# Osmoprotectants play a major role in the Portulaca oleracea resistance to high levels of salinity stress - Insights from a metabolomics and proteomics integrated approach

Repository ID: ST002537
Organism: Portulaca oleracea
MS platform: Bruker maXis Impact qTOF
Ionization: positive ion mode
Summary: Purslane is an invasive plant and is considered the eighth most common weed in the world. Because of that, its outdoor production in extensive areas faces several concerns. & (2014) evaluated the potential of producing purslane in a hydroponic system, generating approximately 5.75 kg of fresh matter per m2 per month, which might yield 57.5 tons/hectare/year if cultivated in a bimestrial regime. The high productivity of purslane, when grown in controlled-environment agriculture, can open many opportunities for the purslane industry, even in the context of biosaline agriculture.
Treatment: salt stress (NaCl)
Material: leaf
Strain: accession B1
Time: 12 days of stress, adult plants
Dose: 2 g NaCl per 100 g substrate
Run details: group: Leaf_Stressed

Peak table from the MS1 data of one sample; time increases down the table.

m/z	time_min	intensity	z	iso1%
376.148	0.93	9.0e2	-	-
709.282	0.94	2.2e3	-	-
697.338	0.94	2.0e3	1	44
491.838	0.94	1.9e3	-	-
311.110	0.94	1.9e3	-	-
752.405	0.94	1.7e3	-	-
690.371	0.94	1.5e3	-	-
712.303	0.94	1.5e3	-	-
417.153	0.94	1.5e3	-	-
720.380	0.94	1.4e3	-	-
386.160	0.94	1.2e3	-	-
724.374	0.94	1.1e3	-	-
577.225	0.94	1.1e3	-	-
343.103	0.94	1.1e3	-	-
353.065	0.94	1.0e3	-	-
809.578	0.94	1.0e3	-	-
423.068	0.94	1.0e3	-	-
501.174	0.94	1.0e3	-	-
710.388	0.94	8.4e2	-	-
330.175	0.94	8.4e2	-	-
722.394	0.95	2.4e3	1	57
741.308	0.95	2.3e3	-	-
1003.318	0.95	2.0e3	-	-
442.127	0.95	2.0e3	-	-
759.320	0.95	1.7e3	-	-
773.334	0.95	1.7e3	-	-
1152.654	0.95	1.6e3	-	-
744.333	0.95	1.4e3	-	-
503.191	0.95	1.2e3	-	-
533.197	0.95	1.2e3	-	-
519.184	0.95	1.1e3	-	-
864.491	0.95	1.1e3	-	-
341.117	0.95	1.1e3	-	-
461.124	0.95	1.1e3	-	-
369.097	0.95	1.1e3	-	-
545.328	0.95	1.0e3	-	-
445.182	0.95	8.9e2	-	-
481.855	0.95	8.4e2	-	-
436.217	0.95	8.3e2	-	-
510.850	0.95	8.3e2	-	-
